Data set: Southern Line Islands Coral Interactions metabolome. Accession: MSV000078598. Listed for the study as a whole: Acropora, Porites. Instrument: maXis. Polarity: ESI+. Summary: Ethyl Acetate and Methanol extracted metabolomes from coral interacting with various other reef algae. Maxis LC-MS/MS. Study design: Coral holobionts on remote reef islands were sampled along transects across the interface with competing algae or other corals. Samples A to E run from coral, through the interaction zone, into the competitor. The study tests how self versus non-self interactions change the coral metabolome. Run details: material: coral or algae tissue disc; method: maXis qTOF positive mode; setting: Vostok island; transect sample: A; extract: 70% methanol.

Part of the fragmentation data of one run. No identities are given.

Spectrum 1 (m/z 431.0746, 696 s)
91.004 20
123.125 20
155.128 20
159.024 100
207.143 20
227.031 43
277.240 26
315.308 36
319.317 23
345.247 23
346.332 22
372.378 25
373.383 33
429.423 20

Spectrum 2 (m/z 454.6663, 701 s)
92.978 9
103.990 9
116.092 8
123.098 12
137.108 9
163.196 10
221.193 14
253.885 11
261.133 9
266.201 9
436.653 20
452.406 9
452.651 9
454.666 100

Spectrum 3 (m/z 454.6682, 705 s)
105.038 15
119.057 15
123.088 16
133.138 14
153.112 14
253.093 16
325.655 14
385.337 18
389.417 15
418.200 15
436.666 100
437.669 28
452.376 17
452.443 22

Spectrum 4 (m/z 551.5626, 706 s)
144.135 53
155.047 50
164.982 41
191.143 42
193.165 72
222.200 39
223.216 42
277.175 49
295.277 43
548.595 45
548.803 46
549.560 100
549.649 61
549.801 88

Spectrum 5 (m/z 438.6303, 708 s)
109.141 67
123.158 61
137.179 64
153.189 67
181.152 67
207.202 59
251.224 57
307.351 76
327.352 63
337.316 60
365.375 73
371.316 100
371.361 63
377.400 60

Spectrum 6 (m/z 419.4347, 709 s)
127.089 14
187.184 16
193.155 13
221.198 15
253.197 13
263.298 13
293.250 18
305.222 14
351.290 14
359.399 13
371.379 13
391.456 14
417.424 20
419.432 100

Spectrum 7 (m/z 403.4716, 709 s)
121.107 37
122.140 61
123.090 49
159.027 49
161.202 39
190.088 41
203.194 43
237.200 42
291.267 55
317.327 40
343.332 39
345.370 86
401.407 37
403.475 100

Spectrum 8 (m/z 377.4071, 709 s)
108.002 40
123.086 39
149.115 39
161.200 43
193.149 52
205.196 39
208.209 40
263.273 46
279.292 52
308.262 40
317.331 70
321.332 41
375.372 100
375.400 69

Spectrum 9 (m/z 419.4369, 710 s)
112.092 25
123.127 35
163.127 20
173.124 21
207.211 31
247.277 24
291.330 21
362.388 27
375.351 21
401.429 25
401.460 32
405.720 24
417.451 29
419.431 100

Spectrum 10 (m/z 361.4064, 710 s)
100.975 43
105.070 47
113.057 50
159.020 100
167.129 53
181.046 43
227.033 54
233.198 49
241.286 44
243.219 49
303.299 48
320.319 47
359.390 54
361.406 94

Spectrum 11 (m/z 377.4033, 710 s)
52.955 31
106.989 32
108.006 35
179.168 35
204.914 31
207.162 37
251.224 34
311.239 33
321.306 33
359.377 33
361.290 33
375.355 60
375.386 100
377.401 39

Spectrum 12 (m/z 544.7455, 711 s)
135.051 100
141.097 54
201.089 55
205.091 56
207.169 89
305.254 53
344.259 66
398.917 65
414.467 52
430.492 54
459.498 73
475.486 56
542.550 56
542.620 77

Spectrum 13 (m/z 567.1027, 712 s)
151.167 6
159.022 28
227.034 100
228.039 8
259.119 8
291.298 6
342.353 6
361.325 6
464.687 7
510.752 6
564.593 12
564.815 14
565.562 15
565.575 16

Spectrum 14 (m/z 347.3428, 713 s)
123.062 44
123.129 44
147.178 42
150.151 43
163.129 39
179.210 100
180.217 41
193.158 39
222.189 42
287.306 45
292.233 68
293.234 45
293.323 43
347.345 41

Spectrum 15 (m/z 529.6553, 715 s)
111.125 31
189.161 34
195.178 31
201.033 32
219.250 30
269.267 33
273.286 31
359.378 36
374.037 34
464.432 34
472.523 33
526.814 100
527.577 41
527.654 57

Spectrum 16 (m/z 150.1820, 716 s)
99.979 24
105.080 43
107.014 16
107.121 38
108.119 37
119.110 61
120.127 19
121.124 37
124.124 33
133.130 50
134.126 33
134.150 51
135.157 100

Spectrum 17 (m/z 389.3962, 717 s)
105.030 9
137.146 10
152.121 11
179.050 15
216.163 9
237.198 16
249.200 10
279.223 10
345.391 10
347.306 11
375.229 13
387.310 15
387.383 24
389.394 100

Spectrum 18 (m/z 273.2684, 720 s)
163.191 83
164.054 60
166.049 50
176.202 77
179.046 100
217.904 75
254.281 71
259.183 48

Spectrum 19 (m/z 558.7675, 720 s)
125.137 44
192.147 44
216.999 71
217.186 52
227.029 100
317.272 46
319.336 47
333.401 45
421.349 57
429.486 49
453.418 51
455.535 49
503.603 57
516.682 45

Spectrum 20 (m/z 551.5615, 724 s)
182.159 17
464.700 42
465.706 17
492.731 21
506.766 28
520.581 19
534.763 17
535.754 20
548.560 19
549.045 19
549.556 22
549.586 44
549.807 26
551.563 100

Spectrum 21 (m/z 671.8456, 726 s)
115.125 38
245.241 37
347.416 46
363.071 47
369.155 36
396.407 37
401.312 38
416.494 36
508.784 36
508.869 36
583.813 75
584.844 40
668.786 40
669.865 100

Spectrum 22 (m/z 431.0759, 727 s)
159.024 100
227.031 58
228.218 22
247.267 24
297.104 26
313.302 23
319.027 23
333.246 22
343.321 30
371.413 22
374.396 22
429.426 42
429.473 23
429.480 25

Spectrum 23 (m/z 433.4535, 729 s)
109.064 27
111.119 27
122.137 27
159.021 100
221.235 28
226.156 34
227.038 66
275.263 45
307.267 34
346.399 32
346.895 29
371.342 37
431.425 89
431.509 55

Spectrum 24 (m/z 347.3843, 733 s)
144.063 81
150.154 88
156.144 94
163.089 92
164.075 96
195.033 79
195.217 75
217.184 92
240.222 81
248.267 90
277.249 100
286.277 94
291.283 77
345.323 85

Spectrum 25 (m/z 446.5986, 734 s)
185.193 69
191.136 56
203.226 54
220.145 69
235.212 54
245.179 53
307.301 100
313.276 55
361.292 58
361.413 54
388.370 60
429.350 52
429.490 61
444.487 52

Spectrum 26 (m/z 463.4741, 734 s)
121.110 54
163.140 59
201.191 60
275.264 54
292.310 56
320.340 50
333.370 54
336.313 59
373.449 71
376.764 60
389.312 50
460.486 88
461.475 65
461.531 100

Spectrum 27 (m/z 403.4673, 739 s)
99.941 42
123.145 48
191.181 48
193.157 42
313.304 63
316.328 43
329.303 50
332.339 66
359.194 44
387.358 55
401.349 44
401.437 64
401.471 44
403.471 100

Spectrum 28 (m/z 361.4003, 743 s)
91.010 100
123.083 60
159.022 67
179.210 63
180.214 68
207.177 65
217.237 73
227.035 67
235.221 73
273.238 70
275.295 63
346.316 63
359.323 79
359.379 90

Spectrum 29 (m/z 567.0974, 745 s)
159.019 21
181.149 5
197.151 5
227.033 100
228.039 7
451.396 5
510.756 7
511.592 5
563.566 5
564.591 8
564.813 9
564.855 6
565.562 7
565.572 9

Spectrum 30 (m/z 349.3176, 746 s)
111.117 59
123.085 55
127.168 83
135.169 80
205.117 64
205.154 56
235.210 55
236.213 57
237.196 61
261.243 71
282.195 51
287.341 67
305.283 53
347.332 100

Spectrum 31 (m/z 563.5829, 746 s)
91.016 9
123.083 11
159.021 12
197.143 9
227.034 100
274.263 9
305.317 10
499.696 10
559.453 9
560.726 10
561.536 16
561.570 16
561.641 17
563.578 61

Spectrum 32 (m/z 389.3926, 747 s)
115.946 8
117.029 9
149.078 9
179.058 12
181.146 9
187.145 9
239.935 9
251.264 8
313.289 13
333.322 9
333.409 8
341.319 10
387.332 13
389.396 100

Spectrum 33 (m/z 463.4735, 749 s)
106.112 22
109.143 30
123.091 21
153.011 25
197.238 21
237.947 22
307.301 23
349.342 21
404.443 22
461.394 31
461.451 30
461.528 36
461.537 30
463.473 100

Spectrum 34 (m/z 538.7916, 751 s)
123.089 23
138.103 25
191.172 23
217.239 25
227.031 23
237.208 23
251.218 25
267.199 26
319.311 22
430.414 23
483.769 30
495.447 30
535.528 27
536.787 100

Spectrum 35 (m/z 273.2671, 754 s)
66.925 87
135.057 61
163.061 72
176.208 65
191.139 63
198.220 100
199.953 89
201.210 96
211.211 48
213.206 96
228.964 91
242.237 67
250.832 74
271.243 65

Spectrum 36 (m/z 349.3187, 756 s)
80.888 90
123.093 83
125.069 83
133.114 88
155.026 88
163.208 71
199.228 73
235.216 90
239.278 92
257.195 79
289.288 83
291.289 100
291.343 83
292.234 94

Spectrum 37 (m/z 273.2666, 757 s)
123.122 36
127.119 22
138.112 31
151.162 28
159.167 24
160.158 26
161.178 31
169.039 4
205.110 19
205.133 17
208.209 31
210.199 15
226.230 24
273.263 100

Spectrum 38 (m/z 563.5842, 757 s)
91.006 7
119.053 8
159.016 16
165.144 12
176.186 9
195.143 8
227.029 100
305.997 7
308.313 7
357.350 7
389.373 7
495.459 9
561.531 16
561.564 14

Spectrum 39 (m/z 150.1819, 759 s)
56.994 29
94.098 22
106.100 40
119.101 32
120.120 31
122.149 37
123.133 26
124.002 23
133.121 100
134.112 24
134.141 62
134.163 22
135.148 74
136.151 28

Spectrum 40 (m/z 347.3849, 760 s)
99.073 79
161.087 96
167.074 66
187.134 74
200.218 74
210.128 83
213.142 68
239.938 70
277.169 91
279.287 70
285.226 100
290.209 68
333.274 74
345.299 75

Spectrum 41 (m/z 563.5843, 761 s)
123.090 9
159.019 65
227.033 100
229.244 10
233.248 9
265.241 11
291.805 10
303.234 11
560.649 19
560.691 17
561.512 22
561.562 14
561.679 13
563.582 71

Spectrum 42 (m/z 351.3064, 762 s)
123.085 34
136.117 48
138.145 44
147.171 37
161.157 50
167.136 39
205.194 36
235.227 38
267.238 36
270.270 37
277.235 43
293.242 35
324.269 39
349.313 100

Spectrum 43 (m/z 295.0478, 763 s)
56.018 24
93.103 23
159.019 100
159.039 27
170.150 23
181.141 27
196.138 21
225.155 21
227.032 30
231.125 22
235.213 41
237.192 22
293.247 25
293.280 63

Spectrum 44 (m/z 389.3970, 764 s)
121.101 66
122.131 56
123.153 60
151.834 78
183.031 61
231.215 68
241.973 60
317.326 58
321.299 58
331.305 84
373.286 62
373.371 61
387.373 100
387.403 77

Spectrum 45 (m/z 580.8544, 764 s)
198.113 47
227.029 100
235.216 59
239.222 44
244.028 44
297.231 44
329.210 52
371.339 45
464.691 49
492.723 65
511.595 51
562.805 69
577.594 45
578.542 100

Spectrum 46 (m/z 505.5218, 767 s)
181.058 12
209.154 15
231.237 11
238.184 11
263.216 12
291.357 11
322.387 12
349.309 12
378.309 14
419.408 12
503.518 29
503.548 21
503.584 35
505.521 100

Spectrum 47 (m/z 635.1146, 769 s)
120.098 7
137.157 8
159.021 30
227.035 100
295.044 12
296.146 7
325.305 8
336.314 7
363.055 6
497.540 7
503.549 8
522.794 8
534.446 6
632.731 10

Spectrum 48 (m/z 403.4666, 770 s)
105.034 77
125.149 64
247.188 74
263.228 67
267.196 77
275.326 71
285.189 67
300.295 70
314.332 69
315.310 73
316.346 100
329.317 67
335.336 66
350.317 66

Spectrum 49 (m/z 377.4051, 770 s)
108.002 71
109.093 44
123.127 44
137.155 54
139.167 50
165.157 44
182.141 44
193.155 50
245.248 45
251.229 47
253.211 49
293.294 51
375.378 100
377.404 90

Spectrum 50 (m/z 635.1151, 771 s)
125.085 7
159.021 26
165.152 6
181.151 10
227.034 100
228.042 10
317.324 6
335.307 6
363.062 19
405.481 7
632.100 6
632.609 7
632.753 8
633.596 7

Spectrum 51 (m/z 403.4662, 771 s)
193.161 44
199.064 35
203.138 37
216.178 40
221.190 43
253.277 33
266.246 40
275.193 35
275.223 33
301.289 37
318.324 43
361.409 38
385.391 36
403.468 100

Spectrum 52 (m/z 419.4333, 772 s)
99.075 17
123.162 29
153.146 19
155.123 19
205.166 24
235.192 22
247.254 19
273.262 19
277.291 18
359.367 21
359.392 27
417.403 23
417.444 34
419.431 100

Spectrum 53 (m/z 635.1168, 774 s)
48.984 7
121.115 6
159.022 17
227.036 100
228.043 10
229.042 6
319.300 7
351.418 6
363.068 12
431.079 11
497.501 6
505.484 6
632.684 7
632.778 9

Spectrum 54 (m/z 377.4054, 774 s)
108.098 34
109.139 40
148.136 41
161.161 40
183.134 43
191.140 40
209.194 33
237.193 35
249.211 35
317.327 46
319.309 34
361.395 37
375.373 100
375.462 40

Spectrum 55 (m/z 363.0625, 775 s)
91.010 17
123.085 16
141.995 12
159.022 100
171.029 12
227.036 56
258.008 12
273.280 11
288.859 15
293.275 11
360.396 11
361.302 24
361.366 82
361.410 45

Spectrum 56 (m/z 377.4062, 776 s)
108.005 57
123.095 40
135.126 34
159.016 38
161.075 34
177.156 37
194.156 35
195.134 39
207.224 42
315.265 37
318.317 36
359.378 36
375.342 45
375.388 100

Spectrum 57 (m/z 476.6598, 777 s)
123.085 23
147.166 28
159.021 26
172.181 24
261.247 36
267.245 26
291.218 22
309.306 22
345.330 23
375.385 30
379.348 23
396.983 24
417.349 26
476.661 100

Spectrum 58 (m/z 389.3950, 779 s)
105.987 7
147.058 6
148.170 7
191.144 6
221.929 7
235.222 7
251.220 7
273.789 8
289.278 10
317.303 9
324.854 7
334.358 8
387.381 11
389.396 100

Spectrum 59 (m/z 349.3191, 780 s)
136.106 41
189.193 38
207.178 41
221.197 44
231.116 46
253.753 38
260.150 36
261.269 40
289.244 36
290.291 42
329.321 39
347.299 40
347.340 38
349.322 100

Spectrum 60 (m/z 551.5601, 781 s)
209.160 32
227.037 30
331.260 30
349.294 30
415.431 30
443.371 32
464.688 34
493.740 37
504.508 30
508.744 43
549.561 85
549.671 33
549.773 36
551.556 100
